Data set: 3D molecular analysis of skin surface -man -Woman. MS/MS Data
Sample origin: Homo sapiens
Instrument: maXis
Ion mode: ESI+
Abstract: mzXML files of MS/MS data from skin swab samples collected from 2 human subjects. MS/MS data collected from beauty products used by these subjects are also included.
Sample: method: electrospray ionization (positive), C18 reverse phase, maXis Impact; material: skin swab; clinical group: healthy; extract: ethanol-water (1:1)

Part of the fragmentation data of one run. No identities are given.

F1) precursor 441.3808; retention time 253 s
400.121 (999), 303.083 (952), 422.267 (906), 222.023 (859), 91.972 (843), 336.163 (843), 124.080 (812), 202.127 (812), 323.218 (812), 309.841 (749), 355.338 (749), 395.173 (749), 361.100 (734), 291.138 (718), 379.168 (718), 351.116 (703), 267.118 (687), 425.421 (687), 439.239 (671), 335.697 (656), 376.310 (656), 286.246 (640), 425.145 (640), 229.069 (624), 369.727 (624), 413.080 (624), 418.204 (624), 131.984 (609), 163.107 (609), 227.129 (609), 311.195 (609), 407.297 (609), 209.149 (593), 412.486 (593), 255.771 (578), 266.166 (578)

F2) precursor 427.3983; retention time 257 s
425.248 (999), 175.091 (473), 395.738 (473), 369.103 (388), 155.099 (362), 167.106 (355), 425.314 (355), 233.174 (348), 325.171 (342), 129.063 (309), 241.095 (302), 133.086 (289), 184.779 (276), 199.145 (276), 155.871 (269), 392.176 (269), 182.078 (263), 401.770 (263), 387.195 (256), 384.186 (250), 125.090 (243), 295.195 (243), 363.023 (237), 373.159 (237), 329.220 (230), 369.267 (230), 378.997 (230), 226.133 (224), 261.158 (210), 385.213 (197), 409.259 (191), 409.194 (184)

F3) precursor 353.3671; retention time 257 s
351.210 (999), 220.073 (347), 216.030 (305), 168.082 (281), 217.058 (269), 199.097 (263), 335.182 (245), 313.202 (233), 220.168 (227), 341.713 (221), 119.045 (215), 350.206 (215), 250.878 (203), 313.226 (203), 318.169 (156), 260.149 (126), 310.805 (126), 259.136 (96), 342.371 (96), 223.895 (66)

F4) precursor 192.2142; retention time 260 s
119.048 (999), 190.134 (359), 139.095 (352), 133.008 (346), 167.979 (333), 150.963 (307), 139.003 (301), 174.076 (288), 149.965 (275), 148.973 (269), 92.065 (256), 103.055 (256), 169.979 (256), 146.906 (243), 147.111 (237), 91.058 (231), 92.965 (231), 76.990 (224), 190.096 (224), 121.963 (218), 173.006 (205), 133.096 (192), 151.904 (186), 152.965 (160), 169.056 (134), 152.049 (115), 172.988 (109), 174.914 (77)

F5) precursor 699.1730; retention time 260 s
133.086 (999), 697.646 (865), 696.402 (841), 627.636 (829), 196.085 (780), 682.406 (731), 696.691 (719), 564.338 (683), 689.055 (683), 696.329 (683), 527.650 (658), 413.128 (646), 697.186 (646), 697.409 (646), 361.085 (634), 670.910 (621), 113.141 (609), 595.836 (609), 547.147 (597), 688.146 (597), 418.150 (585), 637.842 (585), 489.267 (573), 536.992 (573), 651.320 (573), 682.900 (573), 696.654 (573), 333.107 (560), 102.067 (548), 517.280 (548), 551.339 (536)

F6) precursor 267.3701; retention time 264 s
180.134 (999), 219.142 (951), 123.845 (904), 225.046 (856), 81.015 (793), 109.137 (793), 265.109 (793), 265.143 (777), 248.128 (745), 130.937 (698), 265.258 (698), 199.010 (682), 209.109 (634), 185.177 (587), 238.138 (587), 239.143 (587), 221.155 (571), 221.034 (555), 207.145 (475), 265.136 (317)

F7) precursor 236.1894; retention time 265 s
193.976 (999), 161.981 (947), 234.114 (930), 131.071 (844), 165.997 (827), 195.910 (775), 217.140 (775), 177.124 (740), 177.090 (706), 191.036 (655), 234.215 (655), 163.110 (568), 199.131 (465), 211.990 (276), 158.959 (224)

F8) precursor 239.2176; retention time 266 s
192.146 (999), 154.961 (839), 221.129 (839), 177.093 (660), 183.036 (606), 224.154 (571), 125.098 (535), 201.167 (517), 223.125 (464)

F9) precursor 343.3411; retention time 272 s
237.961 (999), 113.095 (875), 151.116 (875), 281.159 (839), 309.198 (821), 191.069 (803), 240.231 (803), 305.862 (731), 245.101 (678), 293.224 (678), 217.100 (660), 327.188 (642), 341.196 (625), 163.080 (607), 253.210 (607), 328.951 (589), 341.152 (553), 328.237 (410), 240.904 (357), 328.976 (250), 283.798 (178), 291.197 (107)

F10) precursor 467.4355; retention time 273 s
465.357 (999), 367.188 (968), 351.233 (907), 151.079 (876), 276.706 (845), 337.234 (845), 256.078 (830), 292.050 (830), 267.188 (814), 117.042 (799), 306.155 (753), 184.104 (722), 381.187 (722), 275.113 (707), 277.246 (707), 401.082 (707), 135.001 (692), 130.997 (676), 400.783 (676), 313.165 (661), 443.224 (645), 400.278 (630), 191.064 (615), 337.915 (615), 402.263 (615), 346.161 (584), 383.261 (584), 451.257 (584), 138.061 (553), 197.129 (553), 453.242 (553), 237.038 (538), 415.090 (538), 450.277 (538), 465.255 (538), 311.923 (522)

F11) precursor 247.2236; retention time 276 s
245.099 (999), 186.091 (561), 186.942 (500), 245.132 (459), 128.987 (449), 187.119 (439), 187.146 (428), 190.075 (428), 145.097 (418), 164.119 (418), 226.150 (408), 164.961 (377), 145.951 (347), 205.098 (337), 212.078 (306), 235.124 (265), 188.141 (255), 194.177 (235), 244.127 (133), 159.113 (92)

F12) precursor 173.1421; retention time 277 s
115.034 (999), 132.001 (846), 130.007 (692), 134.078 (630), 92.946 (599), 155.035 (553), 132.986 (538), 133.006 (523), 98.988 (400), 159.020 (246)
